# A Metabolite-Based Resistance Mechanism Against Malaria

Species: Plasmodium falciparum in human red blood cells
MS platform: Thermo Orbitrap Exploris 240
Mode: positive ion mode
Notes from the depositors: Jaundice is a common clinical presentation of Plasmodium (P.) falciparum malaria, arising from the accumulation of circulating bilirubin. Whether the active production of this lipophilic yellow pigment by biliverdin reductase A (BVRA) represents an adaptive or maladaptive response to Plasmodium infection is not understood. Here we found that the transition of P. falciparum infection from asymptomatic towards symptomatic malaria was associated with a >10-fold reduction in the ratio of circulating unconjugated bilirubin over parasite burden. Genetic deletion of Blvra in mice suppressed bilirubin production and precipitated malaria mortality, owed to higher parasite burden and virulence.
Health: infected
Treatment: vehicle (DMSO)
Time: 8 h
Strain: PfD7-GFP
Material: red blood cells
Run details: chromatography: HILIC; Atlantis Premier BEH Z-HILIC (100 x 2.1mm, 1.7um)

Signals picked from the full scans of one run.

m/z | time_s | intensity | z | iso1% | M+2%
168.069 | 116 | 1.4e5 | 1 | 18 | -
253.263 | 116 | 9.9e4 | - | - | -
791.242 | 117 | 1.9e5 | 1 | 51 | 17
795.249 | 117 | 1.7e5 | 1 | 46 | -
162.057 | 117 | 1.0e5 | - | - | -
617.152 | 118 | 1.2e5 | - | - | -
168.062 | 118 | 8.1e4 | - | - | -
172.133 | 119 | 2.4e5 | - | - | -
159.047 | 119 | 1.3e5 | - | - | -
258.170 | 120 | 1.9e5 | 1 | 16 | -
706.144 | 120 | 7.9e4 | - | - | -
314.180 | 121 | 1.4e5 | 1 | 17 | -
690.108 | 122 | 1.4e5 | 1 | 40 | 49
251.077 | 122 | 7.3e4 | - | - | -
266.138 | 123 | 1.5e5 | - | - | -
160.108 | 123 | 9.5e4 | - | - | -
267.145 | 125 | 9.1e4 | - | - | -
68.243 | 125 | 8.6e4 | - | - | -
244.154 | 126 | 1.6e5 | 1 | 16 | -
302.196 | 127 | 5.9e5 | 1 | 16 | -
616.209 | 127 | 2.2e5 | - | - | -
692.184 | 127 | 1.6e5 | 1 | 53 | -
97.076 | 127 | 1.5e5 | - | - | -
353.047 | 127 | 1.4e5 | 1 | 19 | -
651.144 | 129 | 3.0e5 | 1 | 41 | 33
130.086 | 129 | 2.6e5 | - | - | -
135.103 | 129 | 7.4e4 | - | - | -
708.510 | 131 | 6.8e4 | - | - | -
170.084 | 131 | 6.7e4 | - | - | -
100.112 | 132 | 1.5e5 | - | - | -
171.149 | 133 | 3.2e5 | - | - | -
83.060 | 133 | 2.9e5 | - | - | -
674.134 | 133 | 1.2e5 | - | - | -
111.091 | 135 | 2.5e5 | - | - | -
785.249 | 135 | 9.0e4 | 1 | 50 | -
152.070 | 137 | 2.9e5 | 1 | 10 | -
118.086 | 137 | 2.1e5 | - | - | -
331.161 | 138 | 1.5e5 | 1 | 15 | -
298.185 | 138 | 7.7e4 | - | - | -
171.149 | 139 | 3.0e5 | - | - | -
194.117 | 140 | 2.0e5 | - | - | -
377.145 | 140 | 2.0e5 | 1 | 23 | -
751.230 | 140 | 8.8e4 | 1 | 46 | -
347.123 | 141 | 2.3e5 | 1 | 21 | -
76.039 | 143 | 3.3e5 | - | - | -
114.066 | 146 | 2.3e5 | - | - | -
111.091 | 147 | 2.5e5 | - | - | -
61.048 | 147 | 1.7e5 | - | - | -
200.085 | 149 | 1.9e5 | - | - | -
194.117 | 149 | 1.6e5 | - | - | -
75.100 | 149 | 9.1e4 | - | - | -
83.060 | 150 | 2.6e5 | - | - | -
176.999 | 150 | 9.0e4 | - | - | -
138.043 | 151 | 2.8e5 | - | - | -
134.117 | 152 | 4.3e5 | - | - | -
171.149 | 152 | 3.1e5 | - | - | -
111.091 | 152 | 2.5e5 | - | - | -
190.089 | 152 | 1.3e5 | - | - | -
268.104 | 152 | 1.1e5 | - | - | -
616.208 | 153 | 1.7e5 | - | - | -
176.005 | 154 | 1.5e5 | - | - | -
182.103 | 156 | 5.7e5 | - | - | -
616.202 | 156 | 1.6e5 | - | - | -
311.040 | 156 | 1.0e5 | - | - | -
176.999 | 157 | 2.4e5 | - | - | -
750.219 | 157 | 1.2e5 | 1 | 59 | -
258.952 | 157 | 8.3e4 | - | - | -
160.031 | 158 | 1.7e5 | - | - | -
83.060 | 159 | 2.9e5 | 1 | 7 | -
195.098 | 159 | 1.7e5 | - | - | -
307.122 | 160 | 1.9e5 | 1 | 17 | -
274.081 | 160 | 7.0e4 | - | - | -
158.154 | 161 | 1.2e5 | 1 | 15 | -
137.043 | 162 | 4.6e5 | - | - | -
118.061 | 162 | 8.7e4 | - | - | -
681.482 | 162 | 7.3e4 | - | - | -
663.452 | 162 | 8.5e4 | 1 | 47 | -
251.139 | 162 | 7.6e4 | - | - | -
118.086 | 163 | 2.6e5 | - | - | -
337.132 | 163 | 1.8e5 | 1 | 19 | -
209.102 | 163 | 1.1e5 | - | - | -
90.055 | 164 | 1.9e5 | - | - | -
94.065 | 165 | 1.6e5 | - | - | -
81.017 | 165 | 1.4e5 | - | - | -
232.135 | 165 | 1.2e5 | - | - | -
76.039 | 166 | 3.5e5 | - | - | -
276.101 | 166 | 2.4e5 | 1 | 21 | -
226.100 | 166 | 1.3e5 | - | - | -
234.150 | 166 | 9.4e4 | - | - | -
680.478 | 167 | 1.4e5 | - | - | -
166.072 | 167 | 8.0e4 | - | - | -
744.163 | 167 | 6.9e4 | 1 | 48 | -
728.189 | 169 | 2.1e5 | 1 | 43 | -
124.039 | 170 | 2.7e5 | 1 | 7 | -
436.195 | 171 | 1.9e5 | - | - | -
84.081 | 171 | 1.7e5 | - | - | -
334.146 | 171 | 1.2e5 | - | - | -
329.061 | 171 | 1.2e5 | - | - | -
435.175 | 171 | 1.0e5 | - | - | -
676.207 | 171 | 8.3e4 | 1 | 46 | -
407.168 | 171 | 8.2e4 | - | - | -
308.131 | 172 | 5.1e5 | 1 | 9 | -
651.144 | 172 | 4.8e5 | - | - | -
335.166 | 172 | 4.2e5 | 1 | 13 | 25
307.135 | 172 | 2.4e5 | - | - | -
335.142 | 172 | 2.3e5 | 1 | 11 | -
194.117 | 172 | 1.6e5 | - | - | -
435.199 | 172 | 1.5e5 | - | - | -
434.179 | 172 | 1.3e5 | - | - | -
338.178 | 172 | 1.2e5 | - | - | -
349.158 | 172 | 1.1e5 | - | - | -
408.164 | 172 | 9.6e4 | - | - | -
310.147 | 172 | 9.1e4 | - | - | -
674.134 | 172 | 8.9e4 | - | - | -
195.122 | 173 | 4.4e5 | - | - | -
690.108 | 173 | 9.4e4 | 1 | 42 | 42
652.148 | 175 | 1.8e5 | - | - | -
61.048 | 175 | 1.7e5 | - | - | -
669.178 | 175 | 1.5e5 | 1 | 36 | 30
653.140 | 175 | 1.4e5 | 1 | 38 | -
697.210 | 176 | 6.9e4 | 1 | 54 | 32
616.208 | 177 | 1.5e5 | - | - | -
200.085 | 178 | 2.4e5 | 1 | 10 | -
396.223 | 178 | 6.8e4 | - | - | -
172.133 | 180 | 2.9e5 | - | - | -
167.092 | 180 | 1.8e5 | 1 | 10 | -
684.163 | 181 | 2.3e5 | 1 | 47 | 12
194.117 | 181 | 1.7e5 | - | - | -
203.183 | 181 | 1.5e5 | - | - | -
247.152 | 182 | 8.3e4 | - | - | -
118.086 | 183 | 2.2e5 | - | - | -
706.218 | 184 | 1.1e5 | - | - | -
248.141 | 184 | 9.3e4 | - | - | -
660.213 | 184 | 7.2e4 | - | - | -
171.149 | 185 | 2.8e5 | - | - | -
862.312 | 185 | 1.2e5 | 1 | 55 | -
245.128 | 185 | 1.1e5 | - | - | -
201.138 | 185 | 7.7e4 | - | - | -
118.086 | 187 | 2.4e5 | - | - | -
189.074 | 187 | 1.4e5 | - | - | -
276.180 | 187 | 1.3e5 | - | - | -
104.070 | 187 | 8.7e4 | - | - | -
707.239 | 187 | 1.1e5 | 1 | 49 | -
83.060 | 188 | 2.8e5 | - | - | -
269.126 | 188 | 8.4e4 | - | - | -
700.137 | 190 | 1.2e5 | - | - | -
194.117 | 191 | 1.8e5 | - | - | -
114.066 | 193 | 5.5e5 | - | - | -
195.122 | 195 | 4.3e5 | - | - | -
111.091 | 200 | 2.6e5 | - | - | -
60.081 | 200 | 2.1e5 | - | - | -
118.086 | 202 | 2.4e5 | - | - | -
195.122 | 203 | 4.2e5 | - | - | -
375.321 | 204 | 1.1e5 | 1 | 25 | -
171.149 | 205 | 2.8e5 | - | - | -
374.301 | 205 | 7.5e4 | 1 | 29 | -
190.107 | 206 | 4.2e5 | - | - | -
84.081 | 208 | 1.7e5 | - | - | -
148.114 | 209 | 5.3e5 | - | - | -
160.133 | 210 | 7.0e4 | - | - | -
76.039 | 213 | 3.1e5 | - | - | -
147.117 | 213 | 1.8e5 | - | - | -
334.337 | 214 | 1.1e5 | - | - | -
195.122 | 220 | 3.0e5 | - | - | -
231.170 | 220 | 2.8e5 | 1 | 14 | -
104.122 | 221 | 1.1e5 | - | - | -
104.078 | 221 | 6.6e4 | - | - | -
105.104 | 222 | 4.2e5 | 1 | 9 | -
106.111 | 222 | 2.3e5 | - | - | -
104.121 | 222 | 1.8e5 | - | - | -
106.113 | 222 | 1.4e5 | - | - | -
104.093 | 222 | 1.3e5 | - | - | -
104.114 | 223 | 1.3e5 | - | - | -
104.112 | 226 | 2.3e5 | - | - | -
184.985 | 226 | 2.2e5 | 1 | 7 | -
104.111 | 227 | 2.8e5 | - | - | -
104.110 | 228 | 5.6e5 | - | - | -
130.097 | 228 | 8.6e4 | - | - | -
104.121 | 229 | 1.2e5 | - | - | -
214.143 | 234 | 1.1e5 | - | - | -
708.510 | 239 | 7.5e4 | - | - | -
195.122 | 241 | 4.5e5 | - | - | -
160.128 | 241 | 7.3e4 | - | - | -
186.148 | 242 | 2.6e5 | - | - | -
101.059 | 243 | 1.9e5 | - | - | -
160.128 | 248 | 1.8e5 | - | - | -
186.148 | 249 | 2.8e5 | 1 | 12 | -
83.060 | 249 | 2.5e5 | - | - | -
101.059 | 250 | 4.0e5 | 1 | 7 | -
160.128 | 250 | 2.5e5 | - | - | -
160.136 | 250 | 2.1e5 | - | - | -
194.117 | 250 | 1.9e5 | - | - | -
388.316 | 250 | 6.8e4 | - | - | -
137.046 | 251 | 3.5e5 | 1 | 6 | -
651.144 | 251 | 2.5e5 | 1 | 41 | 31
201.975 | 251 | 1.3e5 | - | - | -
273.138 | 251 | 1.5e5 | 1 | 24 | -
313.125 | 251 | 6.7e4 | - | - | -
244.190 | 251 | 6.6e4 | - | - | -
393.338 | 252 | 1.3e5 | 1 | 21 | -
206.120 | 252 | 8.1e4 | - | - | -
374.301 | 253 | 3.0e5 | 1 | 20 | -
269.088 | 253 | 2.7e5 | - | - | -
375.321 | 253 | 2.5e5 | 1 | 22 | 9
160.129 | 253 | 2.1e5 | - | - | -
291.069 | 253 | 1.2e5 | 1 | 11 | -
112.050 | 253 | 1.1e5 | - | - | -
76.075 | 254 | 6.4e5 | 1 | 4 | -
118.086 | 254 | 3.1e5 | - | - | -
160.137 | 254 | 2.4e5 | - | - | -
307.043 | 254 | 1.1e5 | - | - | -
287.154 | 254 | 8.5e4 | - | - | -
123.940 | 254 | 7.0e4 | - | - | -
654.131 | 255 | 7.9e4 | 1 | 36 | 32
259.123 | 256 | 7.7e4 | - | - | -
130.159 | 259 | 2.7e5 | - | - | -
74.071 | 260 | 7.3e4 | - | - | -
134.081 | 262 | 8.8e4 | - | - | -
195.122 | 268 | 4.8e5 | - | - | -
194.117 | 270 | 1.8e5 | - | - | -
707.490 | 272 | 7.5e4 | - | - | -
456.245 | 275 | 8.6e4 | - | - | -
260.124 | 275 | 7.5e4 | - | - | -
171.149 | 276 | 2.9e5 | - | - | -
365.127 | 277 | 1.0e5 | 1 | 19 | -
166.080 | 278 | 6.7e4 | - | - | -
706.218 | 279 | 1.3e5 | 1 | 38 | -
660.213 | 279 | 8.9e4 | - | - | -
684.163 | 279 | 8.8e4 | 1 | 39 | -
382.179 | 280 | 9.4e4 | 1 | 20 | -
284.046 | 280 | 6.8e4 | - | - | -
68.464 | 281 | 1.7e5 | - | - | -
60.044 | 282 | 5.7e5 | - | - | -
246.090 | 282 | 4.9e5 | 1 | 12 | -
152.056 | 282 | 1.9e5 | - | - | -
166.081 | 282 | 1.5e5 | - | - | -
166.081 | 283 | 1.7e5 | - | - | -
79.021 | 284 | 5.9e5 | - | - | -
419.213 | 285 | 6.8e4 | - | - | -
118.086 | 287 | 3.1e5 | - | - | -
170.117 | 287 | 2.0e5 | - | - | -
803.236 | 287 | 7.8e4 | 1 | 52 | -
171.103 | 288 | 4.7e5 | - | - | -
167.083 | 288 | 1.6e5 | - | - | -
787.274 | 289 | 3.1e5 | - | - | -
192.123 | 289 | 3.0e5 | 1 | 10 | -
172.102 | 289 | 1.2e5 | - | - | -
173.109 | 290 | 4.6e5 | - | - | -
166.091 | 290 | 3.5e5 | 1 | 8 | -
172.111 | 290 | 1.2e5 | - | - | -
103.054 | 290 | 1.1e5 | - | - | -
779.259 | 290 | 1.0e5 | - | - | -
167.083 | 291 | 1.8e5 | 1 | 12 | -
60.044 | 292 | 4.6e5 | - | - | -
166.081 | 292 | 3.8e5 | - | - | -
204.116 | 292 | 1.9e5 | - | - | -
783.261 | 292 | 1.5e5 | - | - | -
166.082 | 293 | 3.8e5 | - | - | -
131.049 | 293 | 1.8e5 | - | - | -
788.277 | 293 | 1.5e5 | - | - | -
149.059 | 294 | 3.5e5 | - | - | -
132.098 | 294 | 3.5e5 | - | - | -
196.094 | 294 | 2.2e5 | - | - | -
302.116 | 294 | 1.6e5 | 1 | 21 | -
495.342 | 294 | 1.2e5 | - | - | -
137.071 | 294 | 9.8e4 | - | - | -
387.084 | 294 | 9.4e4 | - | - | -
350.185 | 294 | 9.4e4 | - | - | -
173.103 | 294 | 7.2e4 | - | - | -
409.066 | 294 | 7.2e4 | - | - | -
171.103 | 295 | 5.5e5 | - | - | -
76.039 | 295 | 3.0e5 | - | - | -
190.086 | 295 | 1.2e5 | - | - | -
782.257 | 296 | 5.6e5 | - | - | -
132.098 | 296 | 3.3e5 | - | - | -
619.162 | 296 | 1.7e5 | - | - | -
155.080 | 296 | 1.2e5 | - | - | -
166.081 | 297 | 3.1e5 | - | - | -
106.086 | 297 | 1.1e5 | - | - | -
210.050 | 297 | 9.7e4 | - | - | -
204.113 | 297 | 9.3e4 | - | - | -
92.110 | 298 | 4.6e5 | - | - | -
166.092 | 298 | 1.7e5 | - | - | -
166.096 | 298 | 8.0e4 | - | - | -
125.097 | 298 | 7.2e4 | - | - | -
79.021 | 298 | 5.8e5 | - | - | -
282.181 | 298 | 1.3e5 | - | - | -
205.120 | 299 | 1.7e5 | - | - | -
243.170 | 299 | 1.0e5 | - | - | -
132.121 | 301 | 7.7e4 | - | - | -
315.075 | 301 | 7.5e4 | - | - | -
353.100 | 301 | 6.6e4 | - | - | -
87.100 | 302 | 4.5e5 | - | - | -
462.361 | 302 | 7.4e4 | - | - | -
204.116 | 303 | 3.3e5 | - | - | -
74.096 | 304 | 6.1e5 | - | - | -
158.117 | 304 | 3.1e5 | 1 | 12 | -
205.120 | 304 | 2.3e5 | - | - | -
212.106 | 304 | 1.0e5 | - | - | -
240.123 | 305 | 3.6e5 | 1 | 15 | -
132.098 | 306 | 5.7e5 | - | - | -
60.044 | 306 | 4.4e5 | - | - | -
123.055 | 306 | 1.8e5 | - | - | -
275.053 | 306 | 1.3e5 | - | - | -
745.275 | 306 | 1.1e5 | - | - | -
769.252 | 306 | 1.1e5 | 1 | 50 | -
794.546 | 306 | 7.2e4 | 1 | 52 | -
620.166 | 306 | 7.2e4 | - | - | -
319.222 | 306 | 6.9e4 | - | - | -
85.028 | 306 | 6.7e4 | - | - | -
269.088 | 307 | 9.6e4 | - | - | -
132.093 | 307 | 8.3e4 | - | - | -
341.098 | 307 | 6.7e4 | - | - | -
200.128 | 308 | 5.8e5 | - | - | -
204.129 | 308 | 4.0e5 | - | - | -
754.287 | 308 | 1.8e5 | 1 | 40 | -
138.115 | 309 | 3.3e5 | - | - | -
85.028 | 309 | 1.1e5 | - | - | -
204.132 | 309 | 1.1e5 | - | - | -
145.049 | 309 | 8.3e4 | - | - | -
319.116 | 310 | 1.3e5 | - | - | -
234.027 | 310 | 1.1e5 | - | - | -
204.135 | 310 | 9.6e4 | - | - | -
173.128 | 310 | 9.5e4 | - | - | -
746.278 | 310 | 7.4e4 | - | - | -
749.276 | 310 | 1.9e5 | 1 | 27 | -
86.098 | 310 | 7.5e4 | - | - | -
200.128 | 311 | 6.2e5 | - | - | -
461.358 | 311 | 2.1e5 | - | - | -
360.198 | 311 | 1.4e5 | - | - | -
132.113 | 311 | 7.3e4 | - | - | -
146.980 | 311 | 6.8e4 | - | - | -
132.106 | 312 | 2.1e5 | - | - | -
447.255 | 312 | 7.8e4 | - | - | -
76.039 | 313 | 3.2e5 | - | - | -
83.060 | 313 | 2.1e5 | - | - | -
307.043 | 313 | 1.2e5 | 1 | 24 | -
130.159 | 314 | 2.1e5 | - | - | -
204.131 | 315 | 2.4e5 | - | - | -
202.143 | 316 | 1.0e5 | - | - | -
684.163 | 316 | 8.4e4 | - | - | -
201.131 | 316 | 7.8e4 | - | - | -
122.071 | 316 | 6.7e4 | - | - | -
60.044 | 317 | 3.8e5 | - | - | -
76.039 | 317 | 2.9e5 | - | - | -
194.117 | 317 | 1.5e5 | - | - | -
166.086 | 318 | 4.6e5 | - | - | -
184.985 | 318 | 2.2e5 | - | - | -
195.122 | 319 | 3.9e5 | - | - | -
194.117 | 320 | 1.6e5 | - | - | -
159.149 | 321 | 1.1e5 | - | - | -
374.301 | 322 | 9.5e4 | 1 | 24 | -
76.039 | 324 | 3.2e5 | - | - | -
700.137 | 324 | 1.3e5 | - | - | -
260.106 | 324 | 9.6e4 | - | - | -
188.139 | 325 | 2.2e5 | - | - | -
144.097 | 325 | 1.2e5 | - | - | -
145.099 | 325 | 9.8e4 | - | - | -
139.122 | 325 | 9.1e4 | - | - | -
90.055 | 326 | 1.9e5 | - | - | -
330.088 | 326 | 9.2e4 | - | - | -
171.149 | 327 | 2.7e5 | - | - | -
133.099 | 327 | 1.3e5 | - | - | -
243.279 | 327 | 7.8e4 | - | - | -
132.098 | 329 | 2.2e5 | - | - | -
144.048 | 329 | 8.8e4 | - | - | -
144.092 | 329 | 8.2e4 | - | - | -
188.139 | 330 | 3.7e5 | - | - | -
195.122 | 330 | 3.1e5 | - | - | -
265.120 | 330 | 7.7e4 | - | - | -
144.098 | 331 | 3.2e5 | - | - | -
133.099 | 331 | 1.4e5 | - | - | -
217.154 | 331 | 1.1e5 | - | - | -
260.124 | 331 | 9.5e4 | - | - | -
144.095 | 332 | 1.1e5 | - | - | -
755.290 | 332 | 7.7e4 | - | - | -
80.049 | 333 | 7.8e4 | - | - | -
145.099 | 334 | 2.4e5 | - | - | -
447.202 | 334 | 8.6e4 | - | - | -
785.225 | 335 | 6.6e4 | 1 | 44 | -
79.021 | 336 | 3.8e5 | - | - | -
175.086 | 336 | 1.6e5 | - | - | -
144.125 | 336 | 7.6e4 | - | - | -
748.273 | 337 | 4.3e5 | - | - | -
138.115 | 337 | 3.7e5 | - | - | -
69.070 | 337 | 2.2e5 | - | - | -
265.102 | 337 | 1.1e5 | - | - | -
319.116 | 337 | 9.8e4 | - | - | -
116.082 | 337 | 9.0e4 | - | - | -
745.274 | 337 | 7.1e4 | - | - | -
754.287 | 338 | 1.4e5 | - | - | -
234.027 | 338 | 9.6e4 | - | - | -
454.272 | 338 | 7.9e4 | - | - | -
138.122 | 338 | 7.8e4 | - | - | -
281.029 | 338 | 7.3e4 | - | - | -
144.048 | 339 | 1.3e5 | - | - | -
309.178 | 339 | 7.6e4 | - | - | -
408.206 | 340 | 5.8e5 | 1 | 22 | -
447.255 | 340 | 4.9e5 | 1 | 21 | -
145.099 | 340 | 3.1e5 | - | - | -
